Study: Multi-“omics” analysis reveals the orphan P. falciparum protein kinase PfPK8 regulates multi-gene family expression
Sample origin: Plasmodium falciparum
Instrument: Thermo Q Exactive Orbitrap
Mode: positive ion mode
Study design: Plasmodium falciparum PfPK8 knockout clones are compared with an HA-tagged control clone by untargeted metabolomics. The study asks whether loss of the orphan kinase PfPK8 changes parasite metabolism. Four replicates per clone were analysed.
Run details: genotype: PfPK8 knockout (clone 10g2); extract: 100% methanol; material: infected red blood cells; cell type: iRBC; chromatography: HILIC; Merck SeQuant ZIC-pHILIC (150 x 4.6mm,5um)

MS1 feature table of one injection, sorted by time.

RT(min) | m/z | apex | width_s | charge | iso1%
14.93 | 437.247 | 3.1e5 | 16 | - | -
14.94 | 147.053 | 6.8e5 | 13 | - | -
14.94 | 130.030 | 2.0e5 | 12 | - | -
14.94 | 194.118 | 2.0e5 | 11 | - | -
14.96 | 446.119 | 9.5e5 | 10 | - | -
14.96 | 409.121 | 4.9e5 | 9 | - | -
14.96 | 491.158 | 1.4e5 | 7 | - | -
14.98 | 330.142 | 1.2e6 | 10 | - | -
14.98 | 455.349 | 6.7e5 | 343 | - | -
14.98 | 436.745 | 6.0e5 | 25 | - | -
14.98 | 352.124 | 5.1e5 | 7 | - | -
14.99 | 599.402 | 3.7e5 | 7 | - | -
15.01 | 169.058 | 6.5e5 | 9 | - | -
15.01 | 468.101 | 3.5e5 | 7 | - | -
15.01 | 526.373 | 2.8e5 | 11 | - | -
15.01 | 102.055 | 2.3e5 | 11 | - | -
15.01 | 285.034 | 2.1e5 | 9 | - | -
15.01 | 171.076 | 2.0e5 | 6 | - | -
15.03 | 519.113 | 8.9e5 | 11 | 1 | 15
15.03 | 340.216 | 6.0e5 | 15 | - | -
15.03 | 304.162 | 5.8e5 | 12 | - | -
15.03 | 358.164 | 2.9e5 | 11 | - | -
15.03 | 185.032 | 1.4e5 | 7 | - | -
15.03 | 146.092 | 1.3e5 | 6 | - | -
15.04 | 130.040 | 1.0e6 | 9 | - | -
15.04 | 177.100 | 7.9e5 | 9 | - | -
15.04 | 277.229 | 7.6e5 | 76 | - | -
15.04 | 130.062 | 7.6e5 | 10 | - | -
15.04 | 223.096 | 4.5e5 | 15 | - | -
15.04 | 614.138 | 3.8e5 | 8 | - | -
15.04 | 323.145 | 3.7e5 | 11 | - | -
15.04 | 131.047 | 3.3e5 | 7 | - | -
15.04 | 299.220 | 3.1e5 | 11 | - | -
15.04 | 111.044 | 2.9e5 | 5 | - | -
15.04 | 130.087 | 2.7e5 | 10 | - | -
15.04 | 244.155 | 1.8e5 | 9 | - | -
15.04 | 302.146 | 1.3e5 | 6 | - | -
15.06 | 147.056 | 1.0e6 | 6 | - | -
15.06 | 184.046 | 7.6e5 | 11 | - | -
15.06 | 415.167 | 6.5e5 | 14 | - | -
15.06 | 276.119 | 4.6e5 | 12 | - | -
15.06 | 299.713 | 4.3e5 | 4 | - | -
15.06 | 348.257 | 4.2e5 | 22 | - | -
15.06 | 339.252 | 3.8e5 | 25 | - | -
15.06 | 250.188 | 3.3e5 | 25 | - | -
15.06 | 427.231 | 3.1e5 | 12 | - | -
15.06 | 130.035 | 3.0e5 | 10 | - | -
15.06 | 378.170 | 2.7e5 | 8 | - | -
15.06 | 169.086 | 2.6e5 | 5 | - | -
15.06 | 353.193 | 2.5e5 | 7 | - | -
15.06 | 230.139 | 2.3e5 | 4 | - | -
15.06 | 124.039 | 2.1e5 | 6 | - | -
15.06 | 313.248 | 2.0e5 | 7 | - | -
15.06 | 131.048 | 1.6e5 | 10 | - | -
15.06 | 114.091 | 1.2e5 | 16 | - | -
15.07 | 518.129 | 3.4e5 | 7 | - | -
15.07 | 100.112 | 2.4e5 | 18 | - | -
15.07 | 790.559 | 1.6e5 | 11 | - | -
15.09 | 130.061 | 8.7e5 | 9 | - | -
15.09 | 413.288 | 6.7e5 | 21 | - | -
15.09 | 308.064 | 4.1e5 | 13 | - | -
15.09 | 235.172 | 2.7e5 | 9 | - | -
15.09 | 198.149 | 2.5e5 | 9 | - | -
15.09 | 453.054 | 2.4e5 | 9 | - | -
15.09 | 192.138 | 1.9e5 | 17 | - | -
15.11 | 377.167 | 1.2e6 | 9 | - | -
15.11 | 444.174 | 4.5e5 | 11 | - | -
15.11 | 532.119 | 3.9e5 | 12 | - | -
15.11 | 405.217 | 3.8e5 | 13 | - | -
15.11 | 661.162 | 3.2e5 | 5 | - | -
15.11 | 386.112 | 3.1e5 | 12 | - | -
15.11 | 495.124 | 2.7e5 | 8 | - | -
15.11 | 566.138 | 2.4e5 | 9 | - | -
15.11 | 629.325 | 2.1e5 | 9 | - | -
15.11 | 245.186 | 2.0e5 | 15 | - | -
15.11 | 279.003 | 1.8e5 | 12 | - | -
15.11 | 132.065 | 1.8e5 | 16 | - | -
15.11 | 762.598 | 1.6e5 | 14 | - | -
15.11 | 300.985 | 1.6e5 | 8 | - | -
15.12 | 112.050 | 4.7e5 | 11 | - | -
15.12 | 261.155 | 2.2e5 | 11 | - | -
15.14 | 231.121 | 1.3e6 | 7 | - | -
15.14 | 133.071 | 6.3e5 | 8 | - | -
15.14 | 231.065 | 4.2e5 | 12 | - | -
15.14 | 343.306 | 2.6e5 | 12 | - | -
15.14 | 213.048 | 2.2e5 | 9 | - | -
15.14 | 509.093 | 1.8e5 | 11 | - | -
15.14 | 115.075 | 1.7e5 | 14 | - | -
15.15 | 323.120 | 5.0e5 | 7 | - | -
15.15 | 411.056 | 4.3e5 | 9 | - | -
15.15 | 813.683 | 4.0e5 | 17 | 1 | 43
15.15 | 200.201 | 2.7e5 | 323 | - | -
15.15 | 231.006 | 2.2e5 | 11 | - | -
15.15 | 173.056 | 1.7e5 | 8 | - | -
15.17 | 361.183 | 1.2e6 | 10 | 1 | 16
15.17 | 442.185 | 5.5e5 | 14 | 1 | 15
15.17 | 402.268 | 4.7e5 | 98 | - | -
15.17 | 87.055 | 4.4e5 | 10 | - | -
15.17 | 227.677 | 3.3e5 | 11 | - | -
15.17 | 224.128 | 3.0e5 | 10 | - | -
15.17 | 760.584 | 2.6e5 | 33 | 1 | 62
15.17 | 190.107 | 1.6e5 | 11 | - | -
15.17 | 249.064 | 1.6e5 | 10 | - | -
15.17 | 275.088 | 1.6e5 | 9 | - | -
15.17 | 330.046 | 1.5e5 | 11 | - | -
15.17 | 372.269 | 1.3e5 | 63 | - | -
15.18 | 481.108 | 8.5e5 | 11 | 1 | 20
15.18 | 265.114 | 7.7e5 | 9 | - | -
15.18 | 116.034 | 6.0e5 | 12 | - | -
15.18 | 421.156 | 3.0e5 | 8 | - | -
15.18 | 360.060 | 2.9e5 | 7 | - | -
15.18 | 229.155 | 2.3e5 | 6 | - | -
15.18 | 315.095 | 2.3e5 | 10 | - | -
15.18 | 184.104 | 2.0e5 | 9 | - | -
15.18 | 767.110 | 1.9e5 | 10 | - | -
15.18 | 407.140 | 1.7e5 | 7 | - | -
15.18 | 351.251 | 1.7e5 | 19 | - | -
15.20 | 363.151 | 1.2e6 | 7 | 1 | 15
15.20 | 378.071 | 1.0e6 | 9 | - | -
15.20 | 144.138 | 5.0e5 | 335 | - | -
15.20 | 156.063 | 3.0e5 | 12 | - | -
15.20 | 130.966 | 2.8e5 | 4 | - | -
15.20 | 461.187 | 2.7e5 | 7 | - | -
15.20 | 239.106 | 2.5e5 | 10 | - | -
15.20 | 172.170 | 2.4e5 | 9 | - | -
15.20 | 134.058 | 2.3e5 | 10 | - | -
15.20 | 260.149 | 2.3e5 | 380 | - | -
15.20 | 779.118 | 1.8e5 | 11 | - | -
15.20 | 837.160 | 1.7e5 | 9 | - | -
15.20 | 334.259 | 1.7e5 | 4 | - | -
15.20 | 248.149 | 1.6e5 | 8 | - | -
15.20 | 287.096 | 1.6e5 | 7 | - | -
15.20 | 186.136 | 1.5e5 | 16 | - | -
15.20 | 246.181 | 1.5e5 | 10 | - | -
15.20 | 216.179 | 1.3e5 | 8 | - | -
15.20 | 227.139 | 1.2e5 | 9 | - | -
15.20 | 503.088 | 1.1e5 | 4 | - | -
15.22 | 579.145 | 5.2e5 | 10 | 1 | 33
15.22 | 815.699 | 3.7e5 | 33 | - | -
15.22 | 137.046 | 3.6e5 | 12 | - | -
15.22 | 719.203 | 2.4e5 | 10 | - | -
15.22 | 264.040 | 2.0e5 | 8 | - | -
15.23 | 122.586 | 9.4e5 | 17 | - | -
15.23 | 371.036 | 3.0e5 | 12 | - | -
15.23 | 617.179 | 2.0e5 | 31 | - | -
15.23 | 592.212 | 2.0e5 | 8 | - | -
15.23 | 246.170 | 1.9e5 | 13 | - | -
15.23 | 697.100 | 1.5e5 | 9 | - | -
15.25 | 87.044 | 9.9e5 | 5 | - | -
15.25 | 205.082 | 5.0e5 | 13 | - | -
15.25 | 359.156 | 4.9e5 | 13 | - | -
15.25 | 511.096 | 4.2e5 | 14 | - | -
15.25 | 262.103 | 2.9e5 | 12 | - | -
15.25 | 253.079 | 2.5e5 | 11 | - | -
15.25 | 453.276 | 1.8e5 | 19 | - | -
15.25 | 348.757 | 1.7e5 | 15 | - | -
15.25 | 668.264 | 1.7e5 | 9 | - | -
15.27 | 86.060 | 7.9e5 | 5 | - | -
15.27 | 171.017 | 3.0e5 | 13 | - | -
15.27 | 156.063 | 2.9e5 | 7 | - | -
15.27 | 244.138 | 1.9e5 | 18 | - | -
15.27 | 363.080 | 1.8e5 | 9 | - | -
15.27 | 123.088 | 1.3e5 | 11 | - | -
15.27 | 342.259 | 1.3e5 | 7 | - | -
15.28 | 155.043 | 1.2e6 | 14 | - | -
15.28 | 452.118 | 1.5e5 | 7 | - | -
15.28 | 246.145 | 1.2e5 | 10 | - | -
15.28 | 358.234 | 1.2e5 | 5 | - | -
15.30 | 507.180 | 5.3e5 | 12 | 1 | 26
15.30 | 616.176 | 4.6e5 | 34 | - | -
15.30 | 100.112 | 2.6e5 | 8 | - | -
15.30 | 278.098 | 2.5e5 | 12 | - | -
15.30 | 523.154 | 2.0e5 | 12 | - | -
15.30 | 158.154 | 1.9e5 | 328 | - | -
15.30 | 788.613 | 1.9e5 | 29 | - | -
15.30 | 204.134 | 1.7e5 | 6 | - | -
15.30 | 236.124 | 1.6e5 | 4 | - | -
15.31 | 316.161 | 2.3e5 | 21 | - | -
15.31 | 348.071 | 1.6e5 | 9 | - | -
15.31 | 104.083 | 1.4e5 | 12 | - | -
15.31 | 277.731 | 1.3e5 | 19 | - | -
15.33 | 104.076 | 6.8e5 | 10 | - | -
15.33 | 231.026 | 4.9e5 | 13 | - | -
15.33 | 248.053 | 2.3e5 | 16 | - | -
15.33 | 330.073 | 1.6e5 | 14 | - | -
15.33 | 104.098 | 1.3e5 | 10 | - | -
15.33 | 234.077 | 1.2e5 | 10 | - | -
15.33 | 405.197 | 1.1e5 | 9 | - | -
15.36 | 131.129 | 5.6e5 | 26 | - | -
15.36 | 272.172 | 4.5e5 | 16 | - | -
15.36 | 253.008 | 4.0e5 | 12 | - | -
15.36 | 474.184 | 2.8e5 | 10 | - | -
15.36 | 146.165 | 2.1e5 | 11 | - | -
15.36 | 485.332 | 2.0e5 | 81 | - | -
15.36 | 333.177 | 2.0e5 | 12 | - | -
15.36 | 347.249 | 1.7e5 | 20 | - | -
15.36 | 229.155 | 1.6e5 | 50 | - | -
15.36 | 358.208 | 1.5e5 | 10 | - | -
15.36 | 105.068 | 1.4e5 | 8 | - | -
15.36 | 163.075 | 1.4e5 | 15 | - | -
15.36 | 290.160 | 1.4e5 | 4 | - | -
15.36 | 202.144 | 1.2e5 | 18 | - | -
15.38 | 315.158 | 3.1e5 | 13 | - | -
15.38 | 340.316 | 2.5e5 | 15 | - | -
15.38 | 266.147 | 2.3e5 | 12 | - | -
15.38 | 136.589 | 2.0e5 | 12 | - | -
15.38 | 230.139 | 1.8e5 | 233 | - | -
15.38 | 123.040 | 1.8e5 | 13 | - | -
15.38 | 178.059 | 1.3e5 | 6 | - | -
15.39 | 340.805 | 1.9e5 | 9 | - | -
15.39 | 184.052 | 1.6e5 | 11 | - | -
15.39 | 473.236 | 1.4e5 | 11 | - | -
15.39 | 526.874 | 1.2e5 | 13 | - | -
15.41 | 100.112 | 2.2e5 | 10 | - | -
15.43 | 86.060 | 8.9e5 | 6 | - | -
15.43 | 415.230 | 5.4e5 | 10 | 1 | 29
15.43 | 462.349 | 1.4e5 | 14 | - | -
15.45 | 211.084 | 1.2e6 | 9 | - | -
15.45 | 235.092 | 6.8e5 | 17 | - | -
15.45 | 342.142 | 2.3e5 | 7 | - | -
15.45 | 270.069 | 2.2e5 | 7 | - | -
15.45 | 790.557 | 1.6e5 | 23 | - | -
15.46 | 292.114 | 6.6e5 | 9 | 1 | 15
15.46 | 296.116 | 1.4e5 | 11 | - | -
15.46 | 156.065 | 1.2e5 | 10 | - | -
15.48 | 452.360 | 1.4e5 | 44 | - | -
15.48 | 345.140 | 1.3e5 | 8 | - | -
15.50 | 306.058 | 5.0e5 | 8 | - | -
15.50 | 394.104 | 1.9e5 | 9 | - | -
15.50 | 348.757 | 1.4e5 | 11 | - | -
15.51 | 221.077 | 7.7e5 | 12 | - | -
15.51 | 174.016 | 4.7e5 | 8 | - | -
15.51 | 491.892 | 4.3e5 | 6 | - | -
15.51 | 414.882 | 3.5e5 | 13 | - | -
15.51 | 340.225 | 3.3e5 | 17 | - | -
15.51 | 437.133 | 3.1e5 | 13 | 1 | 26
15.51 | 218.943 | 3.0e5 | 8 | - | -
15.51 | 120.966 | 2.9e5 | 10 | - | -
15.51 | 360.140 | 2.7e5 | 22 | - | -
15.51 | 216.159 | 2.6e5 | 400 | - | -
15.51 | 336.894 | 2.5e5 | 12 | - | -
15.51 | 453.411 | 2.3e5 | 4 | - | -
15.51 | 256.928 | 1.9e5 | 14 | - | -
15.51 | 213.016 | 1.8e5 | 13 | - | -
15.51 | 226.144 | 1.5e5 | 19 | - | -
15.51 | 714.152 | 1.2e5 | 21 | - | -
15.55 | 438.842 | 2.7e5 | 11 | - | -
15.55 | 341.054 | 2.4e5 | 17 | - | -
15.55 | 97.028 | 1.2e5 | 13 | - | -
15.56 | 340.216 | 4.5e5 | 11 | - | -
15.56 | 239.106 | 3.5e5 | 6 | - | -
15.56 | 122.072 | 2.0e5 | 13 | - | -
15.56 | 433.887 | 1.5e5 | 11 | - | -
15.56 | 302.565 | 1.5e5 | 14 | - | -
15.58 | 336.099 | 2.3e5 | 11 | - | -
15.58 | 392.915 | 2.0e5 | 10 | - | -
15.58 | 514.837 | 1.9e5 | 10 | - | -
15.58 | 417.049 | 1.4e5 | 9 | - | -
15.58 | 409.942 | 1.1e5 | 9 | - | -
15.59 | 416.860 | 9.4e5 | 11 | - | -
15.59 | 123.084 | 4.2e5 | 18 | - | -
15.59 | 476.200 | 2.9e5 | 15 | 1 | 20
15.59 | 294.938 | 2.5e5 | 10 | - | -
15.59 | 213.160 | 1.6e5 | 86 | - | -
15.59 | 336.069 | 1.5e5 | 10 | - | -
15.59 | 636.950 | 1.3e5 | 6 | - | -
15.59 | 419.315 | 1.3e5 | 9 | - | -
15.59 | 490.892 | 1.2e5 | 10 | - | -
15.61 | 324.059 | 1.2e6 | 13 | 1 | 14
15.61 | 116.011 | 6.2e5 | 12 | - | -
15.61 | 152.055 | 2.0e5 | 6 | - | -
15.61 | 363.187 | 2.0e5 | 18 | - | -
15.61 | 422.035 | 1.3e5 | 14 | - | -
15.61 | 507.918 | 1.2e5 | 7 | - | -
15.61 | 260.169 | 1.2e5 | 12 | - | -
15.63 | 100.112 | 2.1e5 | 9 | - | -
15.63 | 262.103 | 2.0e5 | 16 | - | -
15.64 | 424.113 | 2.2e5 | 10 | - | -
15.64 | 106.041 | 2.1e5 | 11 | - | -
15.64 | 521.903 | 1.6e5 | 11 | - | -
15.67 | 459.902 | 4.5e5 | 8 | - | -
15.67 | 88.039 | 2.9e5 | 13 | - | -
15.67 | 362.156 | 2.6e5 | 14 | - | -
15.67 | 85.064 | 1.3e5 | 364 | - | -
15.69 | 460.091 | 5.6e5 | 10 | 1 | 15
15.69 | 340.225 | 4.1e5 | 24 | - | -
15.69 | 204.027 | 2.7e5 | 11 | - | -
15.69 | 152.055 | 2.4e5 | 4 | - | -
15.69 | 465.078 | 1.2e5 | 5 | - | -
15.69 | 340.191 | 1.2e5 | 11 | - | -
15.71 | 106.057 | 2.4e5 | 11 | - | -
15.71 | 337.981 | 1.6e5 | 9 | - | -
15.71 | 329.244 | 1.4e5 | 25 | - | -
15.72 | 601.111 | 1.5e5 | 7 | - | -
15.74 | 502.945 | 2.6e5 | 9 | - | -
15.74 | 366.079 | 1.6e5 | 12 | - | -
15.77 | 475.204 | 4.5e5 | 15 | - | -
15.77 | 240.003 | 2.6e5 | 14 | - | -
15.77 | 381.021 | 2.4e5 | 12 | - | -
15.77 | 545.986 | 1.5e5 | 14 | - | -
15.77 | 815.970 | 1.4e5 | 8 | - | -
15.77 | 114.091 | 1.2e5 | 268 | - | -
15.77 | 913.946 | 1.2e5 | 6 | - | -
15.79 | 309.129 | 5.2e5 | 12 | 1 | 14
15.79 | 478.999 | 1.9e5 | 10 | - | -
15.79 | 410.122 | 1.5e5 | 9 | - | -
15.79 | 339.753 | 1.4e5 | 11 | - | -
15.80 | 542.220 | 4.9e5 | 12 | 1 | 24
15.80 | 522.041 | 2.8e5 | 9 | - | -
15.80 | 620.018 | 2.4e5 | 9 | - | -
15.80 | 663.059 | 2.3e5 | 9 | - | -
15.80 | 446.047 | 2.2e5 | 12 | - | -
15.80 | 761.036 | 1.9e5 | 9 | - | -
15.80 | 706.101 | 1.6e5 | 6 | - | -
15.80 | 717.995 | 1.6e5 | 9 | - | -
15.80 | 956.988 | 1.2e5 | 8 | - | -
15.82 | 565.083 | 5.4e5 | 9 | 1 | 13
15.82 | 100.112 | 2.2e5 | 10 | - | -
15.82 | 248.161 | 2.1e5 | 12 | - | -
15.82 | 859.014 | 1.8e5 | 8 | - | -
15.82 | 142.012 | 1.5e5 | 10 | - | -
15.82 | 120.065 | 1.3e5 | 22 | - | -
15.82 | 299.970 | 1.3e5 | 15 | - | -
15.82 | 422.979 | 1.2e5 | 11 | - | -
15.83 | 176.103 | 5.6e5 | 11 | - | -
15.83 | 340.204 | 2.4e5 | 12 | 2 | 43
15.83 | 159.076 | 1.6e5 | 11 | - | -
15.83 | 156.090 | 1.6e5 | 4 | - | -
15.85 | 171.101 | 5.6e5 | 22 | - | -
15.85 | 305.027 | 5.4e5 | 14 | - | -
15.85 | 353.114 | 1.4e5 | 14 | - | -
15.85 | 179.982 | 1.3e5 | 16 | - | -
15.87 | 336.140 | 3.0e5 | 12 | - | -
15.87 | 362.131 | 2.3e5 | 11 | - | -
15.87 | 100.112 | 2.3e5 | 15 | - | -
15.87 | 163.075 | 1.4e5 | 4 | - | -
15.87 | 379.936 | 1.4e5 | 15 | - | -
15.87 | 489.160 | 1.3e5 | 9 | - | -
15.87 | 310.086 | 1.2e5 | 24 | - | -
15.87 | 220.004 | 1.2e5 | 8 | - | -
15.88 | 341.193 | 4.2e5 | 26 | - | -
15.88 | 309.094 | 3.5e5 | 36 | - | -
15.88 | 335.075 | 2.0e5 | 13 | - | -
15.88 | 276.196 | 2.0e5 | 104 | - | -
15.88 | 142.039 | 1.8e5 | 3 | - | -
15.88 | 261.985 | 1.7e5 | 16 | - | -
15.88 | 156.089 | 1.7e5 | 12 | - | -
15.88 | 302.109 | 1.5e5 | 15 | - | -
15.88 | 198.097 | 1.3e5 | 12 | - | -
15.88 | 403.004 | 1.1e5 | 10 | - | -
15.90 | 849.099 | 2.2e5 | 8 | - | -
15.90 | 398.215 | 1.9e5 | 12 | - | -
15.91 | 164.008 | 5.3e5 | 20 | - | -
15.91 | 288.129 | 2.7e5 | 14 | - | -
15.91 | 457.926 | 1.3e5 | 12 | - | -
15.93 | 402.056 | 2.1e5 | 20 | - | -
15.93 | 265.180 | 1.5e5 | 106 | - | -
15.93 | 730.062 | 1.4e5 | 9 | - | -
15.93 | 90.055 | 1.3e5 | 128 | - | -
15.95 | 156.093 | 1.3e5 | 9 | - | -
15.96 | 708.081 | 5.9e5 | 11 | 1 | 26
15.96 | 432.067 | 3.5e5 | 9 | - | -
15.98 | 219.005 | 2.6e5 | 10 | - | -
15.98 | 567.063 | 1.7e5 | 10 | - | -
16.00 | 205.082 | 4.7e5 | 11 | - | -
16.00 | 261.037 | 3.0e5 | 11 | - | -
16.00 | 313.029 | 2.8e5 | 11 | - | -
16.00 | 360.150 | 1.4e5 | 12 | - | -
16.00 | 308.075 | 1.4e5 | 12 | - | -
16.01 | 390.198 | 8.2e5 | 12 | 1 | 17
16.01 | 665.040 | 7.3e5 | 9 | - | -
16.01 | 273.037 | 6.9e5 | 12 | - | -
16.01 | 589.044 | 4.4e5 | 11 | 1 | 15
16.01 | 474.183 | 4.3e5 | 21 | - | -
16.01 | 340.314 | 3.6e5 | 5 | 2 | 36
16.01 | 176.961 | 3.3e5 | 26 | - | -
16.01 | 502.986 | 3.2e5 | 12 | 1 | 10
16.01 | 291.047 | 2.8e5 | 11 | - | -
16.01 | 237.016 | 2.7e5 | 10 | - | -
16.01 | 424.193 | 2.4e5 | 18 | - | -
16.01 | 156.063 | 1.6e5 | 29 | - | -
16.01 | 283.020 | 1.3e5 | 25 | - | -
16.01 | 687.020 | 1.3e5 | 12 | - | -
16.03 | 405.009 | 8.5e5 | 13 | 1 | 11
16.03 | 718.537 | 2.1e5 | 151 | - | -
16.03 | 605.016 | 1.2e5 | 13 | - | -
16.06 | 508.003 | 4.1e5 | 31 | - | -
16.08 | 588.086 | 2.5e5 | 14 | - | -
16.08 | 366.096 | 2.3e5 | 10 | - | -
16.08 | 239.139 | 1.9e5 | 223 | - | -
16.08 | 417.138 | 1.9e5 | 14 | - | -
16.08 | 617.179 | 1.5e5 | 46 | - | -
16.10 | 319.161 | 3.7e5 | 12 | 1 | 27
16.10 | 243.027 | 3.6e5 | 19 | - | -
16.10 | 319.113 | 3.3e5 | 10 | - | -
16.10 | 441.343 | 1.7e5 | 63 | - | -
16.10 | 327.035 | 1.3e5 | 11 | - | -
16.11 | 182.058 | 3.0e5 | 9 | - | -
16.11 | 422.035 | 3.0e5 | 17 | - | -
16.11 | 346.041 | 2.8e5 | 12 | - | -
